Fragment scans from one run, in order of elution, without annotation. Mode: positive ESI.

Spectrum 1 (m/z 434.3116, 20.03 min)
213.158 14
224.756 8
236.197 6
291.343 6
315.147 7
322.201 20
323.118 35
323.858 11
325.143 14
344.419 7
349.143 14
360.333 7
361.797 9
372.416 13
373.780 15
374.406 20
375.161 13
376.359 27
377.336 19
379.424 10
389.361 30
390.251 8
392.182 12
398.350 12
399.204 20
416.442 100
417.414 72
425.401 9

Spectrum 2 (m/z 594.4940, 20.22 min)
145.114 10
184.127 58
217.128 12
289.197 25
347.139 8
361.417 8
391.477 9
396.014 7
433.490 18
453.299 7
462.327 7
487.134 14
489.361 9
491.301 7
498.387 7
505.387 13
506.618 9
508.872 17
509.537 16
531.484 7
534.292 45
535.493 57
536.969 18
539.445 14
550.455 9
576.801 39
577.589 100
585.672 14

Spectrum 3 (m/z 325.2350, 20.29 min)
91.054 2
109.101 2
114.091 2
123.118 2
171.149 2
220.112 5
221.116 2
223.980 2
265.989 3
268.169 5
307.259 2
325.235 100

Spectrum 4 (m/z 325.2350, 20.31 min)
123.103 6
165.094 4
167.044 3
181.158 4
185.160 2
193.159 3
205.192 12
206.159 4
219.257 6
221.147 5
246.307 3
251.285 3
253.307 9
255.031 4
261.287 4
264.284 4
265.155 4
266.208 5
267.215 11
268.339 6
269.259 12
279.299 11
281.303 2
282.042 4
297.271 5
307.284 100
308.299 20
316.837 4

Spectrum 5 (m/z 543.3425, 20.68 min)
132.954 6
153.141 6
174.987 9
245.249 9
394.114 8
405.499 8
415.241 6
420.211 6
441.222 8
457.038 8
459.420 9
461.217 10
464.281 6
469.248 6
480.467 8
482.723 8
483.482 24
485.365 100
496.427 12
498.492 12
501.156 8
508.517 34
512.008 7
525.396 73
526.466 97
532.125 17
534.615 21
535.474 17

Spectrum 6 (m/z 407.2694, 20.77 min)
128.954 100
133.085 95
149.059 87
261.214 55
308.121 57
343.764 52
355.003 54
373.451 69

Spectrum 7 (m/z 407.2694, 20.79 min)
111.067 5
123.123 7
133.090 8
164.960 6
213.184 7
221.154 11
239.152 20
257.234 9
285.176 12
291.224 7
295.165 6
305.191 14
319.190 13
322.937 7
333.194 7
337.372 6
345.345 6
347.249 28
348.241 6
349.295 21
361.371 5
363.162 9
364.048 9
372.295 11
375.458 6
379.236 5
389.311 100
390.276 14

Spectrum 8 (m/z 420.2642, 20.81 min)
126.999 7
128.101 11
139.126 8
224.104 7
263.259 7
275.183 13
276.106 21
281.274 8
286.352 8
306.320 7
312.968 16
335.194 10
336.109 9
346.290 14
357.167 10
359.922 11
360.928 9
363.237 8
364.250 19
366.419 8
375.367 14
376.428 12
379.082 10
384.425 23
385.282 8
397.279 8
402.402 100
403.168 73

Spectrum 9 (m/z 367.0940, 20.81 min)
116.931 17
121.976 20
128.953 29
135.081 24
149.060 100
208.781 17
245.153 47
328.842 17
349.271 54
349.306 28

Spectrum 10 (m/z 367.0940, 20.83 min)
139.035 5
149.075 12
151.051 3
153.126 4
160.163 2
189.109 3
227.219 2
245.228 12
253.182 6
261.285 2
267.161 3
273.340 2
279.326 2
283.324 2
293.298 7
295.221 3
297.218 7
307.290 9
309.066 98
325.391 2
335.353 4
340.215 31
349.348 100
350.309 2

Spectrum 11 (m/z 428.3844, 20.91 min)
111.020 10
208.970 18
226.160 8
259.167 7
265.334 7
269.257 23
270.226 26
288.228 10
309.274 25
315.065 11
316.352 23
318.964 100
337.350 11
341.054 95
343.348 17
352.241 7
358.989 27
368.371 8
369.214 11
371.141 18
383.421 53
384.344 12
386.360 8
393.384 11
399.309 7
402.134 23
410.476 52
411.355 51

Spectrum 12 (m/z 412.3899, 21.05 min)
99.919 22
115.999 29
128.953 93
144.930 26
206.999 25
242.095 100
301.108 52
301.140 97
320.396 24
395.472 23

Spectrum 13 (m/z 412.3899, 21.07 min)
123.027 6
163.058 8
191.117 5
193.125 8
249.200 8
283.280 7
299.326 10
301.281 27
305.365 6
309.235 8
327.108 24
327.970 7
335.099 17
348.751 14
351.418 15
352.404 48
353.337 21
355.242 28
357.334 16
366.857 26
368.322 8
370.231 19
377.453 26
380.823 9
384.337 8
394.422 66
395.388 100
404.914 7

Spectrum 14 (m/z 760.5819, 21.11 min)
183.987 77
219.149 2
281.155 6
282.206 2
283.200 4
353.317 3
355.116 4
397.335 2
429.155 2
452.889 4
503.293 6
505.304 3
532.084 3
547.468 100
575.644 9
675.316 3
685.752 2
699.186 2
701.075 2
719.485 2
743.096 9
743.768 16

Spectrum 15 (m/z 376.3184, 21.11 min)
119.903 1
128.954 1
134.947 1
162.853 1
220.918 1
317.936 1
376.318 100

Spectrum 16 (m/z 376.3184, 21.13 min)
95.010 17
123.042 12
177.023 9
178.230 18
222.132 8
224.180 7
233.272 10
236.257 8
256.118 9
259.316 28
266.085 8
275.263 8
289.295 12
291.232 22
292.066 12
293.361 83
302.361 39
316.361 14
317.176 13
319.212 25
320.183 8
321.124 7
331.294 40
332.180 45
335.341 18
340.413 17
345.339 100
359.347 77

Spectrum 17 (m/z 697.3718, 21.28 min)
306.670 14
340.183 12
366.097 11
376.062 17
390.396 15
396.154 18
404.992 21
434.161 26
434.967 17
443.744 15
449.496 16
488.476 12
495.370 13
506.402 25
541.150 17
549.856 18
561.911 14
599.661 32
612.313 12
614.691 16
639.504 100
643.889 41
655.374 13
656.030 11
658.884 12
676.677 29
679.263 46
680.437 39

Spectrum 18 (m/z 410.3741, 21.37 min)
350.410 100
351.424 5
352.405 13
369.191 12
392.397 21
393.337 7

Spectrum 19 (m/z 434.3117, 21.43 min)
128.017 13
190.099 8
211.058 9
225.273 8
239.240 10
265.720 8
296.098 13
317.325 9
321.072 38
322.969 81
324.018 11
324.933 20
335.187 8
349.214 13
351.402 19
372.435 7
374.332 35
376.293 26
377.034 8
388.423 13
399.044 24
406.178 10
411.444 11
416.346 69
417.341 71
423.339 9
425.509 100
426.402 7

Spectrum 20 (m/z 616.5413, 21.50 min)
140.083 4
141.067 2
364.318 3
461.452 6
462.398 7
476.449 27
477.424 24
502.459 16
503.446 100
504.456 84
505.461 5
531.172 2
553.549 3
598.421 5
599.467 8
600.587 3
601.578 3
607.899 7
608.516 2

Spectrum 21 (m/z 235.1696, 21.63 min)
85.074 4
95.034 5
101.102 3
111.012 3
118.129 100
123.076 13
128.937 6
135.179 17
149.102 3
151.124 23
161.156 2
162.018 2
165.175 15
166.952 2
175.097 9
176.028 2
177.044 8
179.050 38
189.065 17
193.090 13
194.100 3
196.946 2
199.102 4
207.065 10
217.118 53

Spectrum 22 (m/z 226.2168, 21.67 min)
58.083 6
123.035 10
129.046 7
140.090 11
141.052 23
142.099 9
150.827 3
163.974 15
166.060 20
167.130 48
168.056 15
184.099 8
185.007 7
190.220 6
191.217 3
197.188 2
203.926 2
208.190 100
209.164 24

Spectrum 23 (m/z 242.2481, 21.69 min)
99.102 25
110.110 12
126.096 11
133.997 22
149.168 16
151.188 28
155.847 20
162.959 14
168.185 35
168.983 13
183.219 77
184.061 10
186.786 77
193.853 10
196.226 8
198.088 22
200.145 37
206.215 53
225.247 100
227.245 16
229.236 13

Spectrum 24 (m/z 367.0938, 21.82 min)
123.102 6
136.963 4
148.943 3
157.179 2
165.202 7
169.143 3
175.150 4
179.181 3
185.187 3
197.226 3
207.254 6
209.256 6
223.147 7
227.242 3
245.246 4
253.186 3
255.281 6
267.291 4
293.298 5
303.803 2
307.227 14
309.067 100
311.262 8
330.164 2
339.298 4
340.220 37
349.394 100
357.357 3

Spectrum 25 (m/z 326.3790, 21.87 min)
99.041 3
151.112 2
175.054 3
205.148 3
207.039 3
250.990 22
266.131 4
267.158 3
268.292 4
280.305 4
281.174 4
290.324 6
291.348 2
294.322 2
298.327 100
299.234 8
308.345 25
309.286 17

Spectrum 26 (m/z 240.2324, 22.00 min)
114.023 3
122.152 12
123.025 26
124.021 3
154.855 3
163.185 7
168.180 4
177.171 31
179.093 8
180.169 3
181.132 100
182.048 8
182.981 10
194.170 9
195.120 50
198.104 36
199.024 16
205.174 9
222.230 98

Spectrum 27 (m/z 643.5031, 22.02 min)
90.120 1
97.886 1
118.882 1
120.935 1
128.954 2
207.989 1
228.832 1
240.973 1
266.950 1
298.948 1
302.313 1
367.781 1
377.254 4
445.316 20
456.219 1
475.315 2
489.380 10
527.430 1
527.661 2
531.376 36
557.440 14
610.584 1
622.523 1
643.502 100

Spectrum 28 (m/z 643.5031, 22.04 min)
378.315 4
445.394 13
475.476 4
489.484 7
501.506 5
514.600 3
520.041 2
531.480 100
532.670 3
557.629 18
558.536 2
583.427 3
613.503 5
625.735 2
626.626 3

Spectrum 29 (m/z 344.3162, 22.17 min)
106.086 100
283.263 25
326.305 4
344.321 53

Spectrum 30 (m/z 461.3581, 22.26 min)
141.133 16
167.174 9
211.186 9
293.330 11
311.273 8
346.116 10
349.120 28
374.339 15
375.998 28
377.028 20
387.271 20
401.300 36
402.305 10
403.403 21
405.395 11
415.410 15
416.387 11
417.386 9
418.368 96
419.431 19
425.475 13
429.465 13
433.409 12
434.050 15
442.719 16
443.426 100
444.363 24
453.171 13

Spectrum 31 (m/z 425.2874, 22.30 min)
137.087 5
149.093 5
155.092 5
203.161 6
237.282 7
239.234 5
253.243 10
267.093 6
269.218 6
293.356 7
303.170 11
307.346 6
313.314 10
335.335 5
337.709 8
340.120 8
341.005 16
343.171 5
347.305 10
351.386 10
365.228 35
366.098 8
379.403 10
381.202 6
389.361 11
393.662 6
407.326 95
408.445 100

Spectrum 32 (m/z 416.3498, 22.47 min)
128.895 10
207.117 9
223.260 8
237.230 20
283.337 15
286.695 18
291.253 12
305.136 10
320.656 11
328.073 18
330.747 8
332.202 14
335.298 45
339.304 8
340.373 10
342.229 18
352.031 8
353.382 52
358.212 14
361.194 49
371.362 44
373.195 12
375.118 20
376.065 8
381.391 11
384.432 12
398.473 100
399.354 92

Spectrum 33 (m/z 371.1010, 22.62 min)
283.237 5
313.090 3
327.303 6
336.362 2
337.392 5
355.266 17
356.088 100

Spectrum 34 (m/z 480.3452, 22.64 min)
104.123 22
181.025 31
184.090 15
240.164 32
255.150 17
281.232 9
339.390 34
341.844 17
365.435 10
380.936 12
395.212 24
400.704 11
417.277 33
419.747 34
420.493 9
421.415 34
422.383 9
437.340 10
438.336 9
444.700 9
453.739 16
461.541 16
462.472 100
463.342 69
469.263 25
469.875 15
471.761 27
475.026 69

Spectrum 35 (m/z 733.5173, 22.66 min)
102.068 6
117.091 7
124.081 5
133.086 51
138.040 2
146.848 3
155.044 2
177.112 24
184.073 100
185.077 13
188.037 2
207.956 3
221.139 4
225.879 3
277.819 3
281.181 2
281.900 2
342.403 3
368.068 3
384.951 3

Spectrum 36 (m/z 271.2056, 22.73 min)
106.951 6
109.072 3
123.120 4
135.049 3
137.122 6
139.040 3
145.118 4
147.148 38
154.173 7
155.016 7
157.144 3
177.121 3
187.137 2
197.048 16
198.123 5
205.252 3
207.232 2
211.138 48
212.948 2
215.193 4
229.181 20
235.134 5
239.277 4
253.257 100

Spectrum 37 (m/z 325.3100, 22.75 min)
109.066 12
123.111 11
125.086 3
137.114 7
151.170 8
165.100 14
179.145 5
183.189 7
191.143 7
193.213 11
197.189 3
205.168 4
209.213 4
223.218 4
233.164 4
248.935 3
251.237 6
255.180 4
265.149 12
267.206 7
269.159 8
271.250 4
281.327 4
289.344 23
290.287 3
307.266 100
308.297 5
309.273 3

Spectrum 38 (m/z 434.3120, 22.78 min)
134.981 11
160.101 9
196.101 11
210.977 16
228.067 8
235.093 8
304.203 8
307.306 9
321.094 29
321.963 15
323.009 58
330.104 9
331.403 13
334.186 17
349.263 55
350.145 17
359.237 8
364.311 9
374.310 14
375.293 19
376.324 50
377.252 9
388.378 10
389.479 27
390.283 19
416.239 100
417.353 60
425.690 28

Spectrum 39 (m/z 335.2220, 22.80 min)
85.108 10
95.020 7
120.926 10
125.031 7
135.084 7
149.047 29
178.176 9
184.936 10
193.120 15
195.098 8
197.033 11
203.133 13
209.149 13
219.111 7
221.254 8
233.081 39
247.120 17
251.096 12
259.202 10
260.942 9
265.270 7
275.221 22
277.233 13
279.303 13
299.292 23
301.372 9
317.310 100
318.372 9

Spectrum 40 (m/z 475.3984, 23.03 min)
209.108 5
321.320 24
363.351 100
364.293 13
404.462 2
419.398 6
457.488 4
460.433 18

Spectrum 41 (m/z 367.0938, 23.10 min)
122.983 5
135.142 4
137.153 6
140.059 3
159.960 4
177.137 6
181.169 4
183.123 8
203.113 5
223.233 7
235.232 10
255.216 4
263.331 5
266.313 6
282.855 11
297.240 4
307.298 21
309.048 67
310.341 4
311.246 10
321.260 10
331.404 12
335.300 4
340.140 15
348.375 12
349.356 100
350.350 21
358.380 4

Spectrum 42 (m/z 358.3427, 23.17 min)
129.013 6
156.081 14
161.018 5
186.148 9
206.834 6
215.085 7
218.113 8
219.155 7
238.299 7
245.289 6
256.147 7
263.711 4
275.003 5
281.240 12
283.249 8
286.182 7
300.275 4
301.194 17
302.110 12
303.151 5
307.322 9
313.255 12
314.275 12
317.025 5
330.219 8
339.722 16
340.880 100
358.344 84

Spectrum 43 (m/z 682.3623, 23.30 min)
393.086 4
525.180 18
581.242 100
637.305 53

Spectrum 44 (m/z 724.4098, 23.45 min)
184.172 10
309.347 14
317.143 10
349.340 10
439.795 10
506.079 12
517.757 11
520.514 12
593.438 10
599.616 37
600.725 32
637.579 25
638.613 24
643.227 18
645.616 14
647.640 14
648.685 9
662.521 14
664.663 19
666.740 16
674.584 23
675.573 78
678.835 11
690.682 100
692.735 72
706.661 32
707.727 41
716.481 14

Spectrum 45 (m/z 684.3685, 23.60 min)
128.953 3
221.086 4
323.083 2
341.018 4
355.067 4
359.029 7
429.088 5
503.981 2
526.187 3
527.186 5
541.352 2
569.400 11
582.245 26
583.248 90
638.304 11
639.311 100

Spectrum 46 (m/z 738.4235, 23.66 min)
265.303 30
305.162 35
325.102 25
354.427 24
358.439 66
443.683 54
464.366 21
503.675 21
616.465 24
634.507 39
637.562 62
648.780 71
650.518 30
653.135 48
659.621 41
660.459 26
668.288 31
675.392 88
679.392 29
680.644 39
681.538 26
689.650 56
694.602 45
704.534 39
715.228 27
720.363 76
721.692 100
730.826 25

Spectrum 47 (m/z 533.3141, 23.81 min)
182.162 7
197.228 7
255.129 7
289.255 5
325.375 6
330.390 5
366.709 6
375.323 14
377.403 7
392.454 44
404.252 7
413.351 11
419.481 8
420.475 12
421.475 30
448.125 13
459.562 11
465.340 8
473.265 34
474.288 7
475.471 7
487.390 8
489.056 7
491.376 8
501.391 10
515.498 100
516.527 36
524.992 59

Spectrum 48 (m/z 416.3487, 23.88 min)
147.170 5
204.177 5
213.131 7
221.188 5
232.160 5
255.179 5
283.344 100
284.245 8
290.024 4
325.350 5
327.125 7
328.112 5
329.103 14
331.168 17
339.362 9
342.204 8
357.351 8
358.385 5
359.264 10
368.404 4
370.828 17
374.256 6
381.417 13
391.312 5
393.373 7
398.439 61
399.426 91
407.812 13

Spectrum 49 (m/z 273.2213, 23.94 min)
95.052 7
99.008 4
109.980 2
128.938 2
133.159 6
135.030 4
137.162 3
151.097 6
165.142 33
173.163 3
175.117 6
189.128 9
197.190 5
199.252 9
203.220 4
213.058 6
213.936 3
215.069 9
229.235 11
233.083 2
255.291 100
256.198 9

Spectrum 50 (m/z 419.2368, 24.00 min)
117.018 32
181.184 3
193.087 20
219.170 8
221.103 50
297.172 100
323.268 4
341.326 3
401.339 7

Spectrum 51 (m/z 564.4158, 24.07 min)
424.457 3
480.465 100
481.470 25
508.423 44
509.464 10
546.409 4
547.475 9

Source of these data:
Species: Homo sapiens
MS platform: LTQ Orbitrap Velos
Material: primary lung fibroblasts
Time: 24 h
Method: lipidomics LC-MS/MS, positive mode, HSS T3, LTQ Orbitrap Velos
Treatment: mock infection (no virus)
Dataset: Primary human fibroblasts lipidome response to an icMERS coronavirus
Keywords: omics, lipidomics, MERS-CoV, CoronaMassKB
